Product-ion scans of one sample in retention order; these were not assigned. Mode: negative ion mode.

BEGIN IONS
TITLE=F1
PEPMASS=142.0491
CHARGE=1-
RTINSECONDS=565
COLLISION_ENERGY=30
58.0281 38
77.9570 39
99.0430 78
100.0386 37
105.0304 33
110.0760 35
114.0538 44
115.0280 37
116.0237 51
142.0492 999
END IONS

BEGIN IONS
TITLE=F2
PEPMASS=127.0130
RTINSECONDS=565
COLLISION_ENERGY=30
81.0503 65
82.0278 375
83.0485 129
84.0435 102
85.0387 391
86.0228 131
100.0387 85
110.0224 118
121.0272 62
127.0129 999
END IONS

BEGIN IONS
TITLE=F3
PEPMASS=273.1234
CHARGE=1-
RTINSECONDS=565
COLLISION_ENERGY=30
82.0155 186
83.0233 214
91.0535 629
92.0566 22
111.0907 56
117.0326 210
135.0434 187
137.0702 481
155.0807 112
158.0595 111
205.0691 40
229.1332 999
230.1367 126
273.1234 106
END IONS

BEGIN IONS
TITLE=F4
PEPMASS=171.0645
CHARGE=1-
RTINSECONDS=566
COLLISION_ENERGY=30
65.0128 25
78.9572 130
109.0638 47
115.9188 22
126.8794 22
127.0745 999
127.1106 20
128.0778 63
130.0391 21
130.0856 31
144.0546 37
171.0645 276
END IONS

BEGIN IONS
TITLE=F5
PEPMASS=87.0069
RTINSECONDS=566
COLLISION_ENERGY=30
51.1742 22
59.0120 26
69.2884 102
71.9788 19
81.8413 23
87.0069 999
END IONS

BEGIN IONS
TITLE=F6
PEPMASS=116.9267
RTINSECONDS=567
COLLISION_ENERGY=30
59.0121 14
71.0483 9
72.0073 14
73.0277 312
74.0230 26
74.0310 9
90.0079 25
99.0069 28
99.9239 150
100.9241 15
116.9267 999
END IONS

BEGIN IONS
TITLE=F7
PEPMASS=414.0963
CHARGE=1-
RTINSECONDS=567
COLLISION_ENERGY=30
61.9866 999
70.0555 49
117.9563 305
124.0056 79
229.1324 587
239.2611 57
307.1104 220
329.0939 80
END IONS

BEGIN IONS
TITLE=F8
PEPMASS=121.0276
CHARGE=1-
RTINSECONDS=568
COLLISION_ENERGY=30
61.9865 8
65.9966 8
66.0331 8
67.0283 10
79.0282 13
82.0154 9
93.0326 9
94.0279 176
95.0232 10
108.0196 11
121.0276 999
END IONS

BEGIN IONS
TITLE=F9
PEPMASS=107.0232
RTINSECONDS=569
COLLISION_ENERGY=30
64.0049 125
65.0127 999
65.9967 298
66.0079 41
90.0077 41
107.0235 217
END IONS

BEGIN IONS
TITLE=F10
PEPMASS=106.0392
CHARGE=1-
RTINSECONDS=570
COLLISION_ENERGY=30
64.0049 18
64.0175 109
65.0127 233
65.9967 48
106.0392 999
END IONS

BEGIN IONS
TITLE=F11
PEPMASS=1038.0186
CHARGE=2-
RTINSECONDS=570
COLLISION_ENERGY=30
225.1595 144
371.2282 550
372.2311 104
439.2289 110
649.3669 112
714.3713 131
718.3539 133
719.3450 147
771.8815 186
772.3818 196
1029.0150 364
1029.5137 466
1030.0126 275
1038.0201 999
END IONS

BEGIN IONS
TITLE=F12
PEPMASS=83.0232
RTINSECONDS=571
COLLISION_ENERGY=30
66.9575 10
67.9998 9
83.0232 999
END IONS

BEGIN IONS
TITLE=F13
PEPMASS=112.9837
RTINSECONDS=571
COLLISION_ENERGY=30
58.0280 21
68.9939 999
69.0328 103
71.0231 88
72.0072 75
85.0276 90
86.0230 27
96.0071 73
112.9838 56
END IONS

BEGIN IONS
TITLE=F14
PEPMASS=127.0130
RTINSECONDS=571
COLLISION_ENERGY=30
53.9055 45
58.0281 50
82.0281 553
83.0484 86
84.0435 111
85.0388 456
86.0228 108
110.0230 53
127.0130 999
END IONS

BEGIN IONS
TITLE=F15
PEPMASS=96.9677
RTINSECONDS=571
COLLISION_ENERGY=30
78.9572 999
96.9678 187
END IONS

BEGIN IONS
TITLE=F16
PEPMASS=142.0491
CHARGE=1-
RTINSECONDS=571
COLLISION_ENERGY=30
68.0287 40
99.0187 39
99.0264 46
99.0431 87
114.0540 59
115.0285 62
116.0238 61
142.0491 999
END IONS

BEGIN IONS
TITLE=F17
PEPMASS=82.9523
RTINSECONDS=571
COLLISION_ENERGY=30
66.9574 35
67.9998 22
82.9523 999
END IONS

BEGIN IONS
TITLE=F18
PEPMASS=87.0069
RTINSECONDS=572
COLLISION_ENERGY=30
59.0119 87
67.8352 22
69.2897 99
87.0069 999
END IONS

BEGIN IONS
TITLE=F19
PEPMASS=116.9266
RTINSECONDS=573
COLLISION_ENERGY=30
59.0119 9
72.0072 11
73.0277 242
74.0229 24
74.0310 7
90.0078 13
99.0069 26
99.9239 141
100.9244 16
116.9267 999
END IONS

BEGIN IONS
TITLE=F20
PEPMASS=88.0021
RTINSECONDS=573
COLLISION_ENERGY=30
59.0120 654
60.9912 104
71.0121 999
88.0023 422
END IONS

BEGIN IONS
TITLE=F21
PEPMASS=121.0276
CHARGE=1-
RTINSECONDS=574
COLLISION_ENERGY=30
61.9866 10
66.0330 11
67.0283 14
79.0284 18
82.0152 9
93.0328 5
94.0280 168
95.0231 10
108.0199 11
121.0276 999
END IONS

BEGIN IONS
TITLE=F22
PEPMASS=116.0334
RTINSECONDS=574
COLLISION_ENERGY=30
59.0119 35
65.0126 24
72.0436 31
73.0277 999
74.0229 89
88.0386 42
89.0127 58
90.0080 42
98.0227 33
99.0069 93
99.9239 414
116.0334 139
END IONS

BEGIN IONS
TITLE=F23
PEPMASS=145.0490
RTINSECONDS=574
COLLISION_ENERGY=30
59.0120 53
69.0736 241
77.0127 61
83.0483 999
99.0796 245
101.0590 959
101.9496 65
102.0330 245
102.0537 50
115.9189 48
118.0393 851
119.0233 173
119.0427 72
145.0487 597
END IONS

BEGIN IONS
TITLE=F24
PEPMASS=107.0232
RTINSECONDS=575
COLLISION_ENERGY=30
64.0049 115
64.0175 25
65.0127 999
65.9968 279
66.0161 51
79.0286 22
90.0077 42
107.0236 193
END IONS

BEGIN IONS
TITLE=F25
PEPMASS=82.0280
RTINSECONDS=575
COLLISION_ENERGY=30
55.9999 36
64.0173 22
65.9968 77
66.9574 140
67.9996 91
82.0280 999
END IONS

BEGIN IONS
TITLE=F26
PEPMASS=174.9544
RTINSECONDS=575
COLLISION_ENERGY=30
65.0125 36
105.0440 32
106.0393 55
118.9645 146
132.0547 34
133.0392 30
133.0500 33
134.0342 66
146.9594 999
148.0499 97
174.9545 141
END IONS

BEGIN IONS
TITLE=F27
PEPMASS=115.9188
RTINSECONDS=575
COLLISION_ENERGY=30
65.0126 55
71.0483 30
72.0436 59
73.0277 999
74.0229 104
88.0384 44
89.0127 104
90.0078 64
98.0228 41
99.0069 83
99.9239 670
115.9188 764
END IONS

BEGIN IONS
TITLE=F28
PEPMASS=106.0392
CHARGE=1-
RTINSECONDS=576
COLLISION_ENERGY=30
64.0049 23
64.0175 99
65.0127 230
65.9967 30
79.0281 6
106.0392 999
END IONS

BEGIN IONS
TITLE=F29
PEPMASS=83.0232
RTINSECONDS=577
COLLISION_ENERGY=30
66.9574 14
69.3940 11
83.0232 999
END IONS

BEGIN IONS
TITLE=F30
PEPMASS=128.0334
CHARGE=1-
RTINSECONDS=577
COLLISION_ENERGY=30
82.0280 19
85.0276 98
99.8592 5
101.0224 32
128.0334 999
END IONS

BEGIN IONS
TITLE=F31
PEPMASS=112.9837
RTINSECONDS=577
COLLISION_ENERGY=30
58.0280 24
68.9939 999
69.0326 97
71.0120 28
71.0232 68
72.0071 37
85.0275 113
86.0230 40
96.0069 20
112.9838 56
END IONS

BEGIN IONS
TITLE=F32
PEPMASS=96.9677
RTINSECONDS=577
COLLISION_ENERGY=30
78.9572 999
96.9678 172
END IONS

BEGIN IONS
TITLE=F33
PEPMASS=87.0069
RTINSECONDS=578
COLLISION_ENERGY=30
59.0120 60
62.0404 15
87.0069 999
END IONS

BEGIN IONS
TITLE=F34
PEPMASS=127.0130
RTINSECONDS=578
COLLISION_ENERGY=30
58.0279 75
82.0280 404
84.0435 282
85.0390 436
86.0228 104
117.9211 59
127.0130 999
END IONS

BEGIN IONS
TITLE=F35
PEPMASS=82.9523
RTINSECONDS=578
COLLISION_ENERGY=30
55.9998 17
66.9575 37
67.9997 27
82.9523 999
END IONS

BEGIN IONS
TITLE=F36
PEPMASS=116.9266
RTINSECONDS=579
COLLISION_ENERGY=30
59.0120 9
71.0483 9
72.0073 13
73.0277 246
74.0229 27
74.0309 10
90.0079 13
99.0070 22
99.9239 138
100.9242 17
116.9267 999
END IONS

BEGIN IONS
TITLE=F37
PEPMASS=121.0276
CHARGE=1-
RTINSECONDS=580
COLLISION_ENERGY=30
61.9866 15
65.9966 8
66.0331 5
67.0283 16
79.0282 15
82.0154 8
93.0326 9
94.0280 160
95.0231 12
108.0196 13
121.0276 999
END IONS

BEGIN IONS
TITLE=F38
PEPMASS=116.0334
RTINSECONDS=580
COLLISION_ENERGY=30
59.0119 43
65.0127 36
72.0435 41
73.0277 999
74.0230 78
88.0383 39
89.0125 101
90.0079 84
98.0228 45
99.0070 96
99.9239 753
116.0333 131
END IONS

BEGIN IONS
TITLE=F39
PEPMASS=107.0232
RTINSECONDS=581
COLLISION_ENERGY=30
64.0049 121
65.0127 999
65.9967 283
66.0159 45
79.0281 23
90.0079 51
107.0235 213
END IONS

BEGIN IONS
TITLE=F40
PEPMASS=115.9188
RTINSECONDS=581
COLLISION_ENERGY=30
59.0119 38
65.0127 37
72.0435 45
73.0277 948
74.0228 81
88.0384 33
89.0127 79
90.0078 53
98.0229 40
99.0068 114
99.9239 671
115.9189 999
END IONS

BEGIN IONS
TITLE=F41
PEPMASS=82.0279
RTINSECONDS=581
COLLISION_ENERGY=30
55.9997 56
64.0175 45
65.9968 51
66.9575 225
67.9998 59
82.0280 999
END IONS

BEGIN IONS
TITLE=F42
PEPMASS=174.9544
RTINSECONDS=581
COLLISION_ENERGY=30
105.0437 30
118.9644 163
132.0544 35
134.0343 50
146.9593 999
148.0496 81
174.9541 117
END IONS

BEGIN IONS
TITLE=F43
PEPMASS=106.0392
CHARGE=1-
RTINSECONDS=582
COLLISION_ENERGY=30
64.0050 19
64.0175 102
65.0128 243
65.9966 35
79.0285 8
106.0392 999
END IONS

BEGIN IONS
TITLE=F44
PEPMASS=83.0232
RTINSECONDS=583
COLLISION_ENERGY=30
66.9575 13
67.9998 8
83.0232 999
END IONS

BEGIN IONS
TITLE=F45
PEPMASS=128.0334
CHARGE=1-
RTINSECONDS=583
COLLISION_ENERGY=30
82.0279 24
85.0276 85
86.0229 8
101.0226 29
128.0334 999
END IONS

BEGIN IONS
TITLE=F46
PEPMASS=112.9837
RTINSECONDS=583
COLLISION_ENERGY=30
58.0281 30
68.9939 999
69.0328 131
70.0278 22
71.0232 102
72.0072 77
84.9888 22
85.0276 97
86.0232 24
112.9836 81
END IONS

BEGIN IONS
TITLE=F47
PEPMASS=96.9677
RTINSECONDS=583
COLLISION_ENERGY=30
78.9572 999
96.9678 193
END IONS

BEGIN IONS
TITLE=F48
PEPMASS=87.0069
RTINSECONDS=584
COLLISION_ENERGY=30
59.0118 32
63.2450 19
66.6790 19
69.2891 96
87.0069 999
END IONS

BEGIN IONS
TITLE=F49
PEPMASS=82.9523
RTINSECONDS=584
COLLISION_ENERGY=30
66.9574 37
67.9997 22
82.9523 999
END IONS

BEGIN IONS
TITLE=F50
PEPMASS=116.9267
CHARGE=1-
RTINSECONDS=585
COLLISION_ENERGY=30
59.0120 10
72.0073 14
73.0277 220
74.0229 19
74.0310 7
90.0078 12
99.0067 20
99.9239 143
100.9240 19
116.9266 999
END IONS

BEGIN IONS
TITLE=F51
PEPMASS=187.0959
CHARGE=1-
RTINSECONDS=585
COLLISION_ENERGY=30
59.0121 84
61.9866 91
97.0640 72
99.9239 123
115.9190 60
116.9265 38
125.0953 999
126.0986 60
141.8663 320
143.1060 46
159.8771 243
160.0500 72
169.0854 53
187.0959 901
END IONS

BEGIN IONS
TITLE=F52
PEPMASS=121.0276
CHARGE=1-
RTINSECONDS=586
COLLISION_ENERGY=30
61.9865 12
65.0126 5
65.9966 5
66.0329 12
67.0284 13
79.0282 14
82.0152 5
93.0326 10
94.0280 149
95.0232 5
108.0198 12
121.0276 999
END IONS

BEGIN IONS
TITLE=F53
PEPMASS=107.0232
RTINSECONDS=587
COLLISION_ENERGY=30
64.0050 100
65.0127 999
65.9967 273
66.0159 35
79.0283 38
90.0076 40
107.0236 189
END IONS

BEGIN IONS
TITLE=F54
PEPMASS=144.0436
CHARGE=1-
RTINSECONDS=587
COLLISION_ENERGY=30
83.0484 75
99.0797 27
100.0749 9
101.0590 70
115.9187 11
118.0393 56
144.0437 999
END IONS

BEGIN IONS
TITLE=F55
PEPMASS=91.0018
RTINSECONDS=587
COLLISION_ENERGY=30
50.0020 245
64.0174 87
65.0128 999
END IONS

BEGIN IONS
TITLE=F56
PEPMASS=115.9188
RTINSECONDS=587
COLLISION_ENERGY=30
59.0119 51
65.0126 48
72.0436 46
73.0277 999
74.0229 106
88.0385 40
89.0127 100
90.0079 61
98.0227 62
99.0069 102
99.9239 716
115.9189 912
END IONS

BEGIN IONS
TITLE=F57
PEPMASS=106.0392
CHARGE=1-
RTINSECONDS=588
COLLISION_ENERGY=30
64.0048 18
64.0175 97
65.0127 235
65.9968 35
106.0392 999
END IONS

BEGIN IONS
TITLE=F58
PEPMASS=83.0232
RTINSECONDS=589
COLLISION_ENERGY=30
66.9573 16
67.9996 12
83.0232 999
END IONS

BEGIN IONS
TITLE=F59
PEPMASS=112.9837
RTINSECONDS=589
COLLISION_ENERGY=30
68.9939 999
69.0327 81
71.0230 91
72.0073 41
85.0275 122
86.0228 24
112.9837 64
END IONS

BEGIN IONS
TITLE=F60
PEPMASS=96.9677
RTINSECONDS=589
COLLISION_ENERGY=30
78.9572 999
96.9678 166
END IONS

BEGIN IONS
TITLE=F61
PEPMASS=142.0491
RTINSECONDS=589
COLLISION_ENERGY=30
59.9889 35
86.9274 38
99.0431 59
114.0545 63
142.0490 999
END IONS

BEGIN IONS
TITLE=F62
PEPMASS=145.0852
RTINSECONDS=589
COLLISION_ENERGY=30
77.0128 22
81.0325 30
83.0484 352
99.0797 999
100.0830 95
101.0589 325
101.9502 29
102.0329 75
102.0541 20
115.9189 26
118.0393 274
119.0232 28
127.0742 20
145.0852 601
END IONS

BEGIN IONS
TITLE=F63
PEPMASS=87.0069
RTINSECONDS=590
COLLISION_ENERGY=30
54.6766 18
55.3707 19
57.1926 21
57.2774 19
59.0116 25
67.2710 24
69.2893 71
87.0069 999
END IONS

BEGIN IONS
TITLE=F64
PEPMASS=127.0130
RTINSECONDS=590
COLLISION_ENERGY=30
58.0279 65
79.1095 59
82.0280 524
84.0436 96
85.0388 400
97.1087 54
100.0385 73
112.9367 62
127.0129 999
END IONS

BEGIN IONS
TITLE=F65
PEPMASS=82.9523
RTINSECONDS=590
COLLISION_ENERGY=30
66.9574 38
82.9523 999
END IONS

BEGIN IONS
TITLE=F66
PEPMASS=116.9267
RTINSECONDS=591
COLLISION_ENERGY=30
59.0119 9
72.0072 12
73.0277 198
74.0230 20
90.0079 10
99.0071 18
99.9240 131
100.9239 19
116.9267 999
END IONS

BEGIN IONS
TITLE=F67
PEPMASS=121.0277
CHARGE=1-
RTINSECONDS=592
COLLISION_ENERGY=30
61.9865 13
65.9969 8
66.0330 14
67.0283 14
79.0283 14
82.0156 5
93.0326 12
94.0280 165
95.0231 10
108.0197 15
121.0276 999
END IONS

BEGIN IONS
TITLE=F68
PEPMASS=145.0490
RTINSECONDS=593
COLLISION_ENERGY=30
73.0273 54
81.0329 52
83.0484 999
97.0834 42
99.0434 62
99.0797 925
100.0828 48
101.0589 976
101.9495 49
102.0330 289
115.9189 200
118.0393 727
119.0229 74
145.0488 728
END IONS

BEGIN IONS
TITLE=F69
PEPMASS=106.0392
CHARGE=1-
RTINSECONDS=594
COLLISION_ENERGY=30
64.0049 22
64.0175 102
65.0127 253
65.9968 35
79.0283 5
106.0392 999
END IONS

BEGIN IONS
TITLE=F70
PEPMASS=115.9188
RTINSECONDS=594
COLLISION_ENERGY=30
59.0120 33
65.0125 15
72.0435 30
73.0277 687
74.0230 55
88.0386 18
89.0126 45
90.0078 46
98.0228 38
99.0068 53
99.9239 687
115.9189 999
END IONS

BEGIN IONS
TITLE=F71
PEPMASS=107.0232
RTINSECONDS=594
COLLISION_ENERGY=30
64.0050 91
64.0173 30
65.0127 999
65.9968 232
66.0078 46
66.0161 36
79.0281 35
90.0075 39
107.0236 214
END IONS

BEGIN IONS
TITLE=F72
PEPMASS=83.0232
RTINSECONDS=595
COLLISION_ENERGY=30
66.9574 11
67.5957 17
67.5998 11
83.0232 999
END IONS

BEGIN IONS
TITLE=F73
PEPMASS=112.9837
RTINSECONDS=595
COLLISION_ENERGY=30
58.0281 26
68.9939 999
69.0325 74
70.0283 27
71.0230 104
72.0070 83
85.0274 104
86.0228 30
112.9834 71
END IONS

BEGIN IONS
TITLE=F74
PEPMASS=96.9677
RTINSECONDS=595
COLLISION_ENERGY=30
78.9572 999
96.9678 192
END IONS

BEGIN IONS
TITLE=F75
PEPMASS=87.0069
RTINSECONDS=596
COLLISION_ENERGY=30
59.0120 41
68.0317 87
68.0357 73
87.0069 999
END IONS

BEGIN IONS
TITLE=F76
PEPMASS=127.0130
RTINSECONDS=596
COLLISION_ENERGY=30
60.9950 49
82.0280 318
84.0436 107
85.0388 280
86.0229 98
99.0432 51
100.0382 68
110.0231 48
110.8938 42
127.0131 999
END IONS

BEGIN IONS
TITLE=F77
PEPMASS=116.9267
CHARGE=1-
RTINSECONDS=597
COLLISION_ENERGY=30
59.0119 8
72.0071 9
73.0277 150
74.0229 14
74.0309 6
90.0080 13
99.0067 12
99.9239 152
100.9241 20
116.9267 999
END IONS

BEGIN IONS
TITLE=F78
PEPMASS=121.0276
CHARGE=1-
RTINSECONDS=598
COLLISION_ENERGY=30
61.9867 15
66.0330 11
67.0284 12
79.0283 14
93.0326 8
94.0280 165
108.0197 16
121.0277 999
END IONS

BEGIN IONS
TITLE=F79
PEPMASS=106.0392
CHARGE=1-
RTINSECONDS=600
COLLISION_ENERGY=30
64.0049 24
64.0175 97
65.0127 227
65.9968 32
106.0392 999
END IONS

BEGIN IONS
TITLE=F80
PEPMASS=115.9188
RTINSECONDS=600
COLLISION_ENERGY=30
65.0126 36
68.8956 21
72.0435 15
73.0277 637
74.0229 55
88.0384 28
89.0127 66
90.0081 46
98.0229 40
99.0068 65
99.9239 586
115.9188 999
END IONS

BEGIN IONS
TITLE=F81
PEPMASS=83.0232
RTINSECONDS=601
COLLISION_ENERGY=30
66.9574 19
83.0232 999
END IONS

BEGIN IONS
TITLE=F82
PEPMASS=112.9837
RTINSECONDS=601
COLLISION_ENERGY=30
68.9939 999
69.0326 99
71.0231 36
72.0071 32
84.9890 24
85.0276 92
97.9293 23
END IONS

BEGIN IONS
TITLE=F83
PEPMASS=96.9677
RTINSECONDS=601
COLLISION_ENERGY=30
78.9572 999
96.9678 177
END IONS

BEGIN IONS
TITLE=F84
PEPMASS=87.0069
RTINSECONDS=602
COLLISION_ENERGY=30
59.0121 29
68.0321 140
68.0361 41
87.0069 999
END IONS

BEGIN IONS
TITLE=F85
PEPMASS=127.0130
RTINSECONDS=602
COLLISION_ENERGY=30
82.0278 262
83.0482 65
84.0437 205
85.0388 287
113.9914 57
127.0129 999
END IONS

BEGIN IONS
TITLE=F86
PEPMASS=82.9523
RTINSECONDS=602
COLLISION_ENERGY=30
66.9575 38
82.9523 999
END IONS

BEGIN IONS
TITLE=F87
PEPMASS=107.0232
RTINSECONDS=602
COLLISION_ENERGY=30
64.0050 104
65.0127 999
65.9967 234
66.0161 49
79.0283 29
90.0079 41
107.0236 183
END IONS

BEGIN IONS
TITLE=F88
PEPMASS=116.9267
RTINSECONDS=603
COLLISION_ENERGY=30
72.0072 9
73.0277 186
74.0229 15
90.0077 13
99.0070 17
99.9239 149
100.9240 20
116.9267 999
END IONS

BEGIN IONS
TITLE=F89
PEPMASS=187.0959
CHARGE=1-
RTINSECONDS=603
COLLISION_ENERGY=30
59.0121 71
61.9866 50
79.9554 44
99.9239 73
107.0484 132
115.9188 50
125.0953 999
126.0988 69
141.8663 178
143.1059 42
159.8771 109
160.0497 57
169.0848 46
187.0958 743
END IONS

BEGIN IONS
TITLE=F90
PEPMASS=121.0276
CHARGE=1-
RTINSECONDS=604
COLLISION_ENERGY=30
61.9865 15
66.0331 13
67.0283 17
79.0282 15
93.0325 9
94.0280 177
95.0230 6
108.0198 15
121.0276 999
END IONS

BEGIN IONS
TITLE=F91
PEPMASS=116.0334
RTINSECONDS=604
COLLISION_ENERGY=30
59.0121 48
65.0127 42
72.0436 21
73.0277 809
74.0229 70
88.0387 34
89.0126 72
90.0080 64
98.0228 47
99.0069 72
99.9239 999
116.0334 118
END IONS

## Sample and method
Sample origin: Homo sapiens
Strain: RKO
Treatment: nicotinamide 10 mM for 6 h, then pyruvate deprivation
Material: colorectal cancer cells
Time: 72 h pyruvate deprivation
Genotype: wild type (negative control shRNA)
Method: negative mode, HSS T3 reversed phase
Data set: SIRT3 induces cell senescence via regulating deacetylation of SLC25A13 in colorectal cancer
